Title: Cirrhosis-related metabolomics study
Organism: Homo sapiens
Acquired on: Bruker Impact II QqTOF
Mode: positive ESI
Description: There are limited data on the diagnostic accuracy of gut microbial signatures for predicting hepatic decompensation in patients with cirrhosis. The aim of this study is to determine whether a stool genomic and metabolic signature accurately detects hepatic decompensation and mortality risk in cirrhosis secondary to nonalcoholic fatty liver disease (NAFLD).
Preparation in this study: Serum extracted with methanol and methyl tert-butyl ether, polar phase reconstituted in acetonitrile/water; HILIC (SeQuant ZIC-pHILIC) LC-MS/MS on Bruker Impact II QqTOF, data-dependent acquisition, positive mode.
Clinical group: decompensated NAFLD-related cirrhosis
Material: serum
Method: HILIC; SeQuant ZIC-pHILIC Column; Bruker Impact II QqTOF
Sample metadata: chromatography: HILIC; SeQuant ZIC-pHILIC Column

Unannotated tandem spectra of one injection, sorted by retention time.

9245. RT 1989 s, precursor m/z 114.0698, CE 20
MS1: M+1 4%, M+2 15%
114.0705 100

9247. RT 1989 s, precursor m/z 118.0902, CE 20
72.0839 100

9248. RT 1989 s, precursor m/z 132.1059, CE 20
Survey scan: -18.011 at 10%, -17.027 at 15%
86.0997 100

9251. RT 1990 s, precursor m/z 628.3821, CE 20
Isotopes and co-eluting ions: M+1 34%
628.3850 100

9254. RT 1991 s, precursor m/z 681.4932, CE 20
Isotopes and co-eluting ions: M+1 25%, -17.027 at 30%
607.4018 28
608.4078 11
663.4651 100
664.4664 58
665.4710 14

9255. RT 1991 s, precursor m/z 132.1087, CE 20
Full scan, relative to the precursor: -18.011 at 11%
86.1000 100

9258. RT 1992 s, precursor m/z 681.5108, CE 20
607.4045 19
608.4044 15
663.4628 100
664.4666 56
665.4700 14

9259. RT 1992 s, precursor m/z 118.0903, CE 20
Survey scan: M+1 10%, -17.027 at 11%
72.0837 100

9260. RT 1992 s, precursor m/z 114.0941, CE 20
70.0679 100

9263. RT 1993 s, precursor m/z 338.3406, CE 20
90.0583 100

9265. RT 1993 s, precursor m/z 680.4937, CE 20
607.4042 19
608.4037 11
663.4612 100
664.4666 57
665.4694 10

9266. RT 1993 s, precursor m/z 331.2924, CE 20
91.0574 100

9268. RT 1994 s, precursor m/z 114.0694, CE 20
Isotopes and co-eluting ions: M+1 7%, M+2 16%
70.0682 64
114.0702 100

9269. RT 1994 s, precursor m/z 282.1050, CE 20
73.0316 76
282.1061 100

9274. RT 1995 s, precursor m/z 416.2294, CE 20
119.0894 100

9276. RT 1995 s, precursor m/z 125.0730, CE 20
125.0761 100

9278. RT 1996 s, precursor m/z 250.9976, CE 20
196.9720 54
223.9821 100
241.9945 83
250.9956 53

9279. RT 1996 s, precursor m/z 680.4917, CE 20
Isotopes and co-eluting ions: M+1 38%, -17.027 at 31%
607.4020 22
663.4640 100
664.4686 59
665.4716 10

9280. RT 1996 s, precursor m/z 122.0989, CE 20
122.1007 100

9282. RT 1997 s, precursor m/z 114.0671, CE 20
70.0681 60
114.0698 100

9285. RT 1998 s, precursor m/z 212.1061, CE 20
89.0636 100

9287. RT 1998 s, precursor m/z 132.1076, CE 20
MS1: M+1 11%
86.1002 100

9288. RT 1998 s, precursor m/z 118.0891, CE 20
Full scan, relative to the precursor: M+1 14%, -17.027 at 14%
72.0842 100

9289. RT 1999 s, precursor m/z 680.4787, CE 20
607.3989 18
608.4036 12
663.4634 100
664.4670 63
665.4661 17

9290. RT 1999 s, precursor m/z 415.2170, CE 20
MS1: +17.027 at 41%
119.0895 100

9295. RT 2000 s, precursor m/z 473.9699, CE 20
473.9691 100

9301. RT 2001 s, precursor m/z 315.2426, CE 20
91.0580 100
149.0285 36
315.2389 68

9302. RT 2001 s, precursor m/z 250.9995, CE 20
196.9709 73
223.9819 100
241.9936 87

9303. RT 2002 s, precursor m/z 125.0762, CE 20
84.0477 70
125.0759 100

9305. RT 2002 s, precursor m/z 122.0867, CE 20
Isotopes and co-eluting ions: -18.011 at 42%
122.1009 100

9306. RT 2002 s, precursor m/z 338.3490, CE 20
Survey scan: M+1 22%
90.0591 92
338.3509 100

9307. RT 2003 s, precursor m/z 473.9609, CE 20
464.9605 100

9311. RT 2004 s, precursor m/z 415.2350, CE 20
119.0889 100

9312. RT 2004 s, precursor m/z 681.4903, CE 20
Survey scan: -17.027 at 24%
607.4019 21
608.4078 14
663.4641 100
664.4636 57
665.4697 14

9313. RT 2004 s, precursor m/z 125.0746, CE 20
84.0480 97
125.0746 100

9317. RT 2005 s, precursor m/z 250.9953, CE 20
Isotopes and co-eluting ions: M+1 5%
196.9713 67
223.9819 100
241.9937 96
250.9939 52

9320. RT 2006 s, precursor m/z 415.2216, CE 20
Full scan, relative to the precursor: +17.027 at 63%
119.0897 100

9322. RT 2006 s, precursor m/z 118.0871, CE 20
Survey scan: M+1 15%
72.0841 100

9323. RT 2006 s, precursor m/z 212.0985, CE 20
212.0991 100

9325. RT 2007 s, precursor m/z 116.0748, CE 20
70.0682 31
72.0841 100
114.0702 29

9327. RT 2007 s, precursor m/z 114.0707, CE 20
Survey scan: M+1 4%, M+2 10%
70.0683 82
114.0704 100

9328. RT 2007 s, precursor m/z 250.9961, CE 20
196.9716 56
223.9819 100
241.9934 79
250.9930 41

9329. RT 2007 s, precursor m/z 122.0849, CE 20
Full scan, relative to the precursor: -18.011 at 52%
122.1003 100

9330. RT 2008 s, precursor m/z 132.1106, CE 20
86.0996 100
89.0739 23

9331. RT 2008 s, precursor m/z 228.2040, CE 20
83.0889 65
95.0891 100

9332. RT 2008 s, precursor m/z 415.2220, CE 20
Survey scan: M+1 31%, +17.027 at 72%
119.0893 100

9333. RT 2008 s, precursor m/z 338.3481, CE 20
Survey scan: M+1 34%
90.0586 100
338.3520 79

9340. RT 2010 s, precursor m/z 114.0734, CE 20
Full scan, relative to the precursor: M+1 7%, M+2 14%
70.0683 96
114.0711 100

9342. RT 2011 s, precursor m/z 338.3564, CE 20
90.0586 100

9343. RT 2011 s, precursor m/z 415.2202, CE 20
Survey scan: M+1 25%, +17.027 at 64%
119.0898 100

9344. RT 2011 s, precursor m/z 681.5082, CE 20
607.3998 22
608.4007 10
663.4632 100
664.4692 46
665.4707 10

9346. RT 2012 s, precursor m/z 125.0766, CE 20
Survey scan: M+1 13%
84.0472 70
125.0757 100

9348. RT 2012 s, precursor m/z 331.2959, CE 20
91.0577 100
329.2199 36

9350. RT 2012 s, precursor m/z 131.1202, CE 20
86.1000 100
89.0747 21
131.1227 22

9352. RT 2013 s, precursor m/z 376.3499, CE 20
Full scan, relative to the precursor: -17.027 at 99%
341.3141 100
359.3240 69

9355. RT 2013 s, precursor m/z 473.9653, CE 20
464.9673 60
473.9671 100

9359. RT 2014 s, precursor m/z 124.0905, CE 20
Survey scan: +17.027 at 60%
84.0477 100
122.1023 80

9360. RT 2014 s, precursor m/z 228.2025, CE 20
95.0894 100

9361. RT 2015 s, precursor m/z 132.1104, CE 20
86.0998 100
89.0740 21

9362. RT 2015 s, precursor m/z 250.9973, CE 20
196.9707 58
223.9825 100
241.9925 57
250.9934 45
